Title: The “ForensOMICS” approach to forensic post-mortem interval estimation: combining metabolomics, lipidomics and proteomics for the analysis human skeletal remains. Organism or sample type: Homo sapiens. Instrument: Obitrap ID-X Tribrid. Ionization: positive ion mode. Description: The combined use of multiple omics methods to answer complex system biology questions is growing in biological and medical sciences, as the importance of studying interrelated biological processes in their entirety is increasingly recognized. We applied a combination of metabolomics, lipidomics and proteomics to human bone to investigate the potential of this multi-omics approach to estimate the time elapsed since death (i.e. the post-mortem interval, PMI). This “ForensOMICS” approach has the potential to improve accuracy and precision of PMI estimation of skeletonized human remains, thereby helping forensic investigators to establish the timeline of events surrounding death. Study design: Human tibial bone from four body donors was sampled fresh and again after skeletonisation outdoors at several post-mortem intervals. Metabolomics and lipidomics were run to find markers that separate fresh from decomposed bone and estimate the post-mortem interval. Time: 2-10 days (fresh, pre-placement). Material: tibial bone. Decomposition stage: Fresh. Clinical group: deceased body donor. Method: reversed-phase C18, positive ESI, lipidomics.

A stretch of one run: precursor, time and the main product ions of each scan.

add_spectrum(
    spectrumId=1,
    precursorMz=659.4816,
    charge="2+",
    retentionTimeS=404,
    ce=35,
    mass_to_charge=[117.091,133.086,173.453,173.462,177.112,199.125,213.213,415.052,448.528,476.456,479.508,622.492,751.373,782.351,861.751,910.320,1203.949,1231.964],
    y=[7,48,13,100,27,7,7,8,8,8,7,8,9,9,7,7,9,8]
)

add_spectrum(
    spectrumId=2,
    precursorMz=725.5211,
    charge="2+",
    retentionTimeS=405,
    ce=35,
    mass_to_charge=[133.086,173.455,173.464,175.097,177.112,221.138,265.164,309.192,341.342,385.369,397.245,725.518,855.515,1031.629,1080.802,1081.805,1168.843,1213.870],
    y=[100,30,38,9,58,29,9,10,20,10,10,9,9,9,10,10,11,8]
)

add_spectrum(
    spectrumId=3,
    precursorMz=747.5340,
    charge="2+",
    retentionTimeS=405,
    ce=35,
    mass_to_charge=[133.086,147.340,147.350,147.360,147.370,147.380,173.461,177.112,221.138,243.152,309.192,341.342,353.217,385.369,739.522,747.538,1212.864,1257.899],
    y=[100,9,14,26,8,8,53,50,31,9,14,16,9,11,13,25,9,10]
)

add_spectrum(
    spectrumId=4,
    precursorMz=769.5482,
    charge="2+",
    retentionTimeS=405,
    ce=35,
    mass_to_charge=[133.086,173.455,173.465,177.112,221.138,243.152,265.165,283.176,309.191,341.342,353.218,385.369,454.362,478.361,761.536,769.549,1081.803,1257.906],
    y=[100,34,22,44,21,10,9,8,11,12,9,13,8,12,11,23,8,10]
)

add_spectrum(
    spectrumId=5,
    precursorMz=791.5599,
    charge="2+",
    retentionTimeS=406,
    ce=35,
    mass_to_charge=[133.086,134.089,147.346,147.356,147.367,173.462,175.096,177.112,199.126,221.139,243.151,283.176,309.191,341.342,385.369,783.047,1213.879,1345.971],
    y=[100,7,8,14,7,32,10,52,10,22,10,7,7,11,7,9,12,9]
)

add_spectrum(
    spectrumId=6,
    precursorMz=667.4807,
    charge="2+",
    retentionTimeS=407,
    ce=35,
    mass_to_charge=[133.086,161.117,173.457,173.467,177.112,199.125,221.138,243.151,265.165,313.310,357.337,811.487,828.519,1052.761,1053.766,1096.793,1097.792,1140.815],
    y=[100,8,71,10,46,9,27,10,8,18,12,8,9,8,10,8,8,9]
)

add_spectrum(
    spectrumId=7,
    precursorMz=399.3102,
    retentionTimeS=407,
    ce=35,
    mass_to_charge=[83.104,129.054,151.876,185.828,198.807,267.747,277.209,284.724,305.093,399.309],
    y=[6,10,7,7,7,6,6,6,7,100]
)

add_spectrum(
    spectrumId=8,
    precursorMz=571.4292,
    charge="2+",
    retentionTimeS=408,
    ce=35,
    mass_to_charge=[117.091,133.086,173.453,173.463,177.112,199.126,221.138,341.342,353.217,371.227,372.232,428.261,554.434,591.359,652.412,696.439,860.662,949.721],
    y=[10,100,21,74,45,9,25,11,9,9,10,12,15,10,9,11,10,9]
)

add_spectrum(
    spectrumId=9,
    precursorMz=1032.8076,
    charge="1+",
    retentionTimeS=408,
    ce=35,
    mass_to_charge=[100.082,108.919,109.101,111.092,114.984,119.925,135.117,148.187,167.866,221.043,233.244,407.377,457.036,491.044,559.516,713.901,1032.818],
    y=[34,40,45,70,40,41,56,47,46,58,57,63,57,59,66,64,100]
)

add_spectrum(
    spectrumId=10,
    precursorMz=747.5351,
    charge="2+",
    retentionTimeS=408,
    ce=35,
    mass_to_charge=[133.086,173.458,175.096,177.112,184.073,199.125,221.138,265.165,309.190,341.342,353.218,385.368,467.373,730.537,739.522,1168.850,1212.873,1213.878],
    y=[100,40,8,53,7,10,26,8,9,18,9,12,11,10,10,9,9,10]
)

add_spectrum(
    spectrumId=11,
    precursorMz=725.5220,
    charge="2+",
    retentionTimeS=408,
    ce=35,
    mass_to_charge=[133.086,147.359,173.460,177.112,199.125,221.138,229.652,243.151,265.164,341.342,353.217,385.369,397.244,1004.617,1081.810,1213.875,1257.906,1301.929],
    y=[100,19,40,57,14,27,10,9,11,19,11,15,12,10,10,11,11,10]
)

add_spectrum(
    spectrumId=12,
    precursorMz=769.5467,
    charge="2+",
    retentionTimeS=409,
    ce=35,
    mass_to_charge=[133.086,159.402,173.459,177.112,199.125,221.139,265.166,281.132,300.028,313.274,321.857,324.543,341.342,445.004,622.621,634.747,752.315,769.546],
    y=[64,7,100,33,7,15,7,7,8,9,7,7,8,7,7,7,8,12]
)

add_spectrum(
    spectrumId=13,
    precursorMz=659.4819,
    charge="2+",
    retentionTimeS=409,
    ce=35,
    mass_to_charge=[117.091,133.086,173.456,173.466,177.112,199.126,221.139,243.151,251.665,309.192,341.342,353.218,397.245,650.966,784.487,1000.943,1024.750,1169.852],
    y=[12,100,66,28,58,19,39,10,10,14,10,11,14,10,10,8,9,8]
)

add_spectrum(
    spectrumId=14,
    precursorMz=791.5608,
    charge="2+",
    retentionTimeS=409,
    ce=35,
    mass_to_charge=[133.086,161.117,173.461,175.097,177.112,184.073,199.125,221.138,341.343,353.217,385.370,485.297,783.548,1092.671,1093.662,1136.697,1257.902,1300.925],
    y=[100,9,70,8,47,8,12,32,12,11,10,8,14,12,8,9,7,10]
)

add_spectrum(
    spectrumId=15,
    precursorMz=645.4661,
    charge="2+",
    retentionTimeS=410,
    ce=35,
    mass_to_charge=[117.091,133.086,147.327,147.338,147.347,147.357,147.367,147.377,173.458,177.112,199.125,221.139,425.620,459.281,470.081,551.373,872.537,1143.764],
    y=[14,100,11,13,11,32,15,11,62,57,17,26,12,13,11,10,13,12]
)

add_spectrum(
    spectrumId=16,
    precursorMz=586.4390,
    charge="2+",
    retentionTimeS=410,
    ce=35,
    mass_to_charge=[173.460,306.126,362.189,418.252,474.314,530.376,586.439],
    y=[11,7,20,42,100,57,66]
)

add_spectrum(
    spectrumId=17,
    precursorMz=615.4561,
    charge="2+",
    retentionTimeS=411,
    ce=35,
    mass_to_charge=[117.091,133.086,147.358,173.455,173.464,175.096,177.112,199.125,221.138,341.342,353.218,385.370,416.258,598.460,740.463,784.486,992.745,1036.767],
    y=[17,100,11,11,15,7,50,10,25,8,10,8,10,8,7,7,9,9]
)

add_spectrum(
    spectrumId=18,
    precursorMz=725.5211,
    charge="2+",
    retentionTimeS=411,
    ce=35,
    mass_to_charge=[133.086,173.458,177.112,199.125,221.138,229.652,243.152,283.176,341.342,353.217,385.368,397.242,725.522,916.567,917.574,1004.625,1212.878,1213.881],
    y=[100,82,54,9,37,8,10,13,19,9,13,8,21,9,9,9,10,10]
)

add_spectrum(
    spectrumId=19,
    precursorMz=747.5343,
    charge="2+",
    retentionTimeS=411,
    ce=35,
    mass_to_charge=[133.086,134.089,173.454,173.464,175.096,177.112,184.073,199.126,221.138,221.639,229.652,283.176,309.191,341.342,734.132,960.591,1048.652,1168.854],
    y=[100,8,31,44,7,49,7,12,33,12,9,8,11,18,8,10,9,11]
)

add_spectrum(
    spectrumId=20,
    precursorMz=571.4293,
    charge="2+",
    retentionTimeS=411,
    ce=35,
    mass_to_charge=[131.070,133.086,134.089,173.457,175.096,177.112,178.116,199.126,221.138,243.151,309.191,353.219,353.245,372.370,428.261,652.412,930.814,936.250],
    y=[8,80,8,100,8,29,7,10,24,9,11,9,8,7,9,9,8,8]
)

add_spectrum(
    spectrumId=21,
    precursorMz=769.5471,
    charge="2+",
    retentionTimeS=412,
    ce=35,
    mass_to_charge=[133.086,173.458,175.096,177.112,199.126,221.139,341.342,353.218,385.368,761.034,761.536,769.550,960.589,1004.622,1124.819,1257.908,1301.929,1345.957],
    y=[100,58,12,54,12,30,13,9,13,14,18,20,9,10,10,9,13,9]
)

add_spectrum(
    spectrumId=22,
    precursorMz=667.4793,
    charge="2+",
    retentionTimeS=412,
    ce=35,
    mass_to_charge=[131.070,133.086,173.459,177.112,195.337,199.125,219.121,221.138,265.165,309.472,313.310,357.338,535.221,580.214,659.466,1009.747,1053.768,1096.794],
    y=[7,100,72,42,7,12,6,36,7,7,13,9,7,6,8,10,7,11]
)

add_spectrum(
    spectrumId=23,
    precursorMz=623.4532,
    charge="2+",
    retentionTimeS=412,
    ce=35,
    mass_to_charge=[117.091,133.086,147.337,147.347,147.357,147.368,173.457,173.466,177.112,199.125,221.138,313.311,357.337,495.266,607.390,614.941,828.512,872.545],
    y=[11,100,10,10,24,12,40,11,37,14,28,12,13,15,12,10,11,10]
)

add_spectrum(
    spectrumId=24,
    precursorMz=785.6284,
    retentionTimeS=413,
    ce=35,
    mass_to_charge=[86.096,125.000,184.073,185.077],
    y=[6,6,100,11]
)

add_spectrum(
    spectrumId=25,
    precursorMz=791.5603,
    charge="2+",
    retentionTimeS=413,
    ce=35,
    mass_to_charge=[133.086,147.343,147.354,147.362,147.373,173.460,177.105,177.112,207.639,221.138,309.192,341.341,353.218,385.368,811.504,1092.665,1168.849,1344.068],
    y=[100,7,11,11,8,41,7,52,7,28,11,13,8,9,7,8,10,7]
)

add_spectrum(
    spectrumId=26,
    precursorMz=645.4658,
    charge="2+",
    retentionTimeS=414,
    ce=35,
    mass_to_charge=[117.091,133.086,173.454,173.463,177.112,199.125,221.138,229.651,251.665,313.310,353.218,459.279,460.285,636.953,652.412,964.712,1052.761,1096.790],
    y=[15,100,17,87,55,20,37,11,13,10,11,13,12,10,10,11,13,15]
)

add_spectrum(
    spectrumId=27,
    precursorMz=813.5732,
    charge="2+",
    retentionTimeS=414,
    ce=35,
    mass_to_charge=[147.351,147.361,147.371,173.455,173.464,177.112,341.342,353.217,419.977,476.974,515.373,547.061,549.480,688.487,831.903,949.700,1305.360,1536.770],
    y=[52,73,33,79,86,100,37,31,28,30,36,32,31,31,29,31,33,29]
)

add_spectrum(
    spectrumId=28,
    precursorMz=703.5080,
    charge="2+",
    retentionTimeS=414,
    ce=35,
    mass_to_charge=[124.081,131.070,133.086,173.454,173.464,177.112,184.073,221.138,243.152,265.165,341.342,385.367,695.497,703.516,960.588,1037.772,1124.827,1213.877],
    y=[9,7,100,26,48,49,80,19,8,7,13,9,10,11,9,9,8,8]
)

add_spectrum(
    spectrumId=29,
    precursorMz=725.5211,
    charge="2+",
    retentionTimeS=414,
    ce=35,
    mass_to_charge=[124.081,131.070,133.086,170.118,173.457,177.112,221.138,251.664,309.191,341.342,385.369,521.460,717.509,725.520,872.540,916.565,1004.615,1080.799],
    y=[7,8,100,9,41,44,26,8,11,16,13,8,12,10,9,8,9,7]
)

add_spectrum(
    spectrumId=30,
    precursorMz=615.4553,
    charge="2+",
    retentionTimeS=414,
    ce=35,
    mass_to_charge=[117.091,131.070,133.086,134.089,173.456,173.465,177.112,221.138,243.152,283.176,309.191,341.342,385.368,415.256,598.462,740.465,784.492,828.516],
    y=[13,9,100,9,26,11,59,26,9,9,11,8,8,8,22,10,8,11]
)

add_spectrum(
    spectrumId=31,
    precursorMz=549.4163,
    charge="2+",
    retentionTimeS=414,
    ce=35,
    mass_to_charge=[133.086,147.352,147.363,147.374,173.459,177.112,199.125,221.139,229.652,265.166,353.217,404.863,406.249,503.309,591.356,635.384,656.604,679.411],
    y=[100,21,19,9,55,50,20,21,12,9,10,9,19,13,9,16,9,19]
)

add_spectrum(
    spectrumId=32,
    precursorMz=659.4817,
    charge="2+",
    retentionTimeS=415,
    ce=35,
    mass_to_charge=[117.091,133.086,173.460,177.112,199.126,221.138,243.152,265.164,309.191,323.616,341.343,383.332,385.369,397.245,650.968,787.528,943.565,945.766],
    y=[13,100,79,47,15,20,8,9,10,7,11,12,8,9,7,7,8,7]
)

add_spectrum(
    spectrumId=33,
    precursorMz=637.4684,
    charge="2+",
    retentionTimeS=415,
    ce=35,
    mass_to_charge=[117.091,133.086,155.099,173.461,177.112,199.125,221.138,243.151,341.342,353.217,385.369,628.958,629.460,740.462,784.487,828.514,1036.776,1081.799],
    y=[15,100,11,81,55,23,52,17,19,12,12,10,10,13,12,11,9,13]
)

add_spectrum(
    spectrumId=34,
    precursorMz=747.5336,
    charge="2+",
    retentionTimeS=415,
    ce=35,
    mass_to_charge=[131.070,133.086,134.089,143.944,160.094,161.046,161.117,169.849,173.457,177.112,184.073,199.125,221.138,341.342,392.146,750.034,1168.858,1366.263],
    y=[8,100,7,6,6,7,6,7,85,42,28,7,21,12,8,7,10,11]
)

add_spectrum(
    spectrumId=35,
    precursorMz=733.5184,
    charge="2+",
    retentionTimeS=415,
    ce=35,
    mass_to_charge=[133.086,134.089,161.117,173.462,175.096,177.112,184.073,199.126,221.138,229.652,313.311,357.337,874.138,916.566,967.443,999.260,1184.841,1185.852],
    y=[100,10,8,54,7,43,14,8,29,9,20,14,8,8,7,7,11,13]
)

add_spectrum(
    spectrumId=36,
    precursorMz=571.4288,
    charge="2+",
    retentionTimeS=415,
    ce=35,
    mass_to_charge=[117.091,133.086,147.356,147.366,173.461,177.112,221.138,309.190,353.219,371.229,372.233,554.434,591.361,635.387,679.411,696.437,767.465,948.712],
    y=[9,100,17,10,40,54,14,7,7,10,7,17,8,10,8,7,8,7]
)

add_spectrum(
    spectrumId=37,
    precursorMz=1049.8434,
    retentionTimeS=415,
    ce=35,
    mass_to_charge=[109.101,153.931,196.236,293.212,356.346,682.402,821.365,941.468],
    y=[70,62,69,91,82,92,83,100]
)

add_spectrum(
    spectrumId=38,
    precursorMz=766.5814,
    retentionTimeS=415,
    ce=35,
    mass_to_charge=[86.096,125.000,184.073,453.359,493.354,591.500,766.576],
    y=[6,5,100,6,7,7,15]
)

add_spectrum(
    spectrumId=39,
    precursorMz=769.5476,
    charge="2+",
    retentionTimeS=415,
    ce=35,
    mass_to_charge=[133.086,156.840,173.455,173.465,177.112,212.975,221.138,229.652,243.151,297.315,370.628,385.370,522.458,761.533,769.554,852.633,1101.982,1503.524],
    y=[100,9,56,57,64,9,30,14,15,11,10,22,12,16,28,10,13,12]
)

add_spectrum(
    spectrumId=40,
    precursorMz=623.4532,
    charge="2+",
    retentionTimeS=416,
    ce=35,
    mass_to_charge=[117.091,133.086,147.352,147.362,147.372,173.455,173.464,177.112,199.125,221.138,313.310,615.441,724.444,811.498,964.722,965.719,1008.748,1009.745],
    y=[14,100,12,22,10,21,25,44,14,18,15,10,9,10,9,11,12,12]
)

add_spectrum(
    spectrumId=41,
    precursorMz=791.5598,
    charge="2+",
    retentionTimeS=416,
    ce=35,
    mass_to_charge=[133.086,173.453,173.462,177.112,199.126,221.138,237.631,341.342,385.365,397.244,408.237,712.133,714.826,783.043,783.548,857.112,1004.628,1137.696],
    y=[86,19,100,44,11,31,9,11,9,10,8,10,8,10,8,9,12,9]
)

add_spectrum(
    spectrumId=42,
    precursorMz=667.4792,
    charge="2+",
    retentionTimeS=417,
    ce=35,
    mass_to_charge=[133.086,173.461,177.112,199.125,221.138,283.175,313.311,353.217,357.338,659.465,667.476,828.514,916.565,960.597,1008.742,1009.747,1096.787,1141.823],
    y=[100,59,53,12,20,9,10,15,11,10,12,13,9,8,10,7,7,8]
)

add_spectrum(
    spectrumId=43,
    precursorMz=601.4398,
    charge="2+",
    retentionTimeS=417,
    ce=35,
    mass_to_charge=[117.091,133.086,134.089,147.338,147.357,147.378,173.457,177.112,199.125,221.138,313.311,416.259,584.443,683.523,696.438,723.442,740.463,784.491],
    y=[18,100,9,10,21,10,34,50,12,25,12,10,10,9,12,11,10,13]
)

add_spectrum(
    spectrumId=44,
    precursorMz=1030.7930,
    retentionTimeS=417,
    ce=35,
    mass_to_charge=[105.070,107.085,109.101,109.118,111.091,117.886,121.101,152.136,153.882,174.981,247.997,277.216,331.856,344.685,350.160,394.276,397.312,1030.790],
    y=[10,8,10,7,9,8,11,9,8,10,10,19,11,10,11,10,10,100]
)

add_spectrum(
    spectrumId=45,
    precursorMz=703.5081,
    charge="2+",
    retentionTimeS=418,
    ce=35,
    mass_to_charge=[133.086,173.456,173.465,177.112,184.073,221.139,244.574,269.235,331.282,341.342,385.368,399.776,444.931,455.868,463.893,536.563,541.890,1080.802],
    y=[100,61,36,48,61,21,8,10,10,9,13,9,9,9,9,10,9,12]
)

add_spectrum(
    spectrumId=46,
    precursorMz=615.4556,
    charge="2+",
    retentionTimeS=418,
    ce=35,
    mass_to_charge=[117.091,133.086,173.457,173.466,177.112,221.138,225.539,265.165,283.175,305.193,341.342,437.187,543.560,547.334,623.160,740.466,861.455,1035.647],
    y=[18,97,100,15,48,32,9,11,12,10,11,12,10,10,11,10,9,10]
)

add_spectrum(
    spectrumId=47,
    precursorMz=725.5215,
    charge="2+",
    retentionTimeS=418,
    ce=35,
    mass_to_charge=[133.086,147.332,147.341,147.352,147.362,147.371,147.381,173.458,177.112,221.138,309.191,341.342,717.004,717.511,725.520,784.488,961.594,1125.829],
    y=[100,10,15,15,31,14,10,64,59,43,15,19,17,20,21,10,12,11]
)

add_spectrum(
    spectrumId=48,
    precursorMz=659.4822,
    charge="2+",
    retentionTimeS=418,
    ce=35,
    mass_to_charge=[117.091,133.086,134.089,173.459,177.112,199.125,221.139,261.684,265.164,341.342,600.593,642.486,650.968,811.494,828.517,1036.770,1081.807,1125.827],
    y=[17,100,7,85,43,13,29,7,10,15,7,11,9,7,12,9,7,11]
)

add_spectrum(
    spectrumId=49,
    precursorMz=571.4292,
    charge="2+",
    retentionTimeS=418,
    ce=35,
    mass_to_charge=[117.091,133.086,134.089,155.099,173.455,173.464,177.112,221.138,243.152,265.165,341.343,357.562,547.334,554.435,635.383,652.866,696.438,1031.882],
    y=[13,100,11,15,53,58,56,27,11,12,11,9,11,13,12,11,12,9]
)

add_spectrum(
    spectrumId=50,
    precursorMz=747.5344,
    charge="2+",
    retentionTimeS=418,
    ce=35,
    mass_to_charge=[131.070,133.086,173.454,173.464,175.097,177.112,184.073,185.077,199.126,221.138,341.342,353.218,491.373,784.498,916.564,1004.621,1168.842,1213.886],
    y=[5,70,19,29,5,44,100,9,10,15,8,5,6,5,6,7,5,5]
)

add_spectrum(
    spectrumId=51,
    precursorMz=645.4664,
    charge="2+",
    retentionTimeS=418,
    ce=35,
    mass_to_charge=[117.091,131.070,133.086,134.089,173.456,173.466,177.112,199.125,221.138,265.164,313.309,397.244,459.282,767.460,784.489,828.529,872.542,1009.739],
    y=[18,8,100,9,64,23,63,17,35,13,15,9,11,9,13,8,10,9]
)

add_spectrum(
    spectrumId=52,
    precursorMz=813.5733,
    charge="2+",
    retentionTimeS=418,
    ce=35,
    mass_to_charge=[147.340,147.350,147.360,147.370,147.380,173.455,173.464,177.112,199.126,207.639,341.342,353.218,498.390,515.373,522.387,626.106,641.510,805.561],
    y=[34,35,59,27,26,66,67,100,30,24,37,25,31,35,26,23,34,35]
)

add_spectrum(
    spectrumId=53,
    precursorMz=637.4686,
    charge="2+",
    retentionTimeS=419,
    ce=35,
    mass_to_charge=[117.091,133.086,134.089,173.458,177.112,199.126,221.139,265.165,341.342,385.368,503.314,630.948,648.075,785.494,815.981,905.693,949.721,999.446],
    y=[17,100,13,87,49,10,18,14,13,11,15,9,9,11,8,11,12,8]
)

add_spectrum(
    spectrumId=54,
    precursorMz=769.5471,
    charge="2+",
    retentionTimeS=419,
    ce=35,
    mass_to_charge=[133.086,173.462,177.112,199.125,221.138,309.191,341.342,353.219,385.367,638.455,644.988,761.535,769.547,872.537,960.598,1256.908,1301.926,1539.019],
    y=[100,89,55,12,25,10,19,10,9,8,9,17,33,9,8,9,13,9]
)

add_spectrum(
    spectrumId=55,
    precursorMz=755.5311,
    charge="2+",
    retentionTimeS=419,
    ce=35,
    mass_to_charge=[133.086,173.457,173.466,177.112,184.073,221.138,251.665,275.911,309.191,313.311,353.218,357.337,521.453,573.611,747.013,755.536,1232.406,1377.051],
    y=[100,90,21,49,13,14,10,10,16,30,11,12,11,10,10,23,10,11]
)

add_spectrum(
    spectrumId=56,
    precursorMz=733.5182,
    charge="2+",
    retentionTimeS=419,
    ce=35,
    mass_to_charge=[131.070,133.086,147.346,147.357,147.366,147.376,173.460,177.112,184.073,199.125,221.138,243.152,309.191,313.310,357.337,725.508,1048.632,1185.849],
    y=[9,100,7,15,10,8,37,47,22,19,23,7,7,16,14,9,8,11]
)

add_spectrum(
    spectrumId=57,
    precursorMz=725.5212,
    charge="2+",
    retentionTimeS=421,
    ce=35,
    mass_to_charge=[133.086,173.457,173.466,175.097,177.112,199.125,221.138,251.665,265.164,309.190,341.342,385.369,520.442,690.537,717.507,725.518,1124.819,1168.854],
    y=[100,69,19,9,51,15,18,8,12,8,20,15,11,9,8,12,8,11]
)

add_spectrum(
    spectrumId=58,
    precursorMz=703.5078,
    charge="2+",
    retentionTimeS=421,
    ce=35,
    mass_to_charge=[133.086,155.098,173.457,173.466,177.112,184.073,199.125,221.139,309.192,341.342,369.165,686.510,703.508,960.595,1037.783,1080.800,1125.823,1168.856],
    y=[100,11,65,11,57,40,19,26,10,16,8,11,9,9,9,12,8,9]
)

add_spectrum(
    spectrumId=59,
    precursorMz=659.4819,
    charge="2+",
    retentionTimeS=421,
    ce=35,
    mass_to_charge=[117.091,133.086,173.459,177.112,178.116,221.138,243.151,265.164,341.341,385.369,642.486,767.462,828.510,917.565,948.713,992.744,1037.775,1081.799],
    y=[12,100,84,50,11,31,14,13,13,17,21,12,12,12,14,12,12,12]
)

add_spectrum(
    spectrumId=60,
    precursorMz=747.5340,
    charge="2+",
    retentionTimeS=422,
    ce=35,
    mass_to_charge=[133.086,173.454,173.463,175.097,177.112,184.073,199.126,207.257,221.138,221.639,341.343,364.987,369.539,385.369,455.035,739.523,917.580,1005.631],
    y=[100,23,74,9,41,88,11,9,20,13,23,11,10,11,9,11,12,12]
)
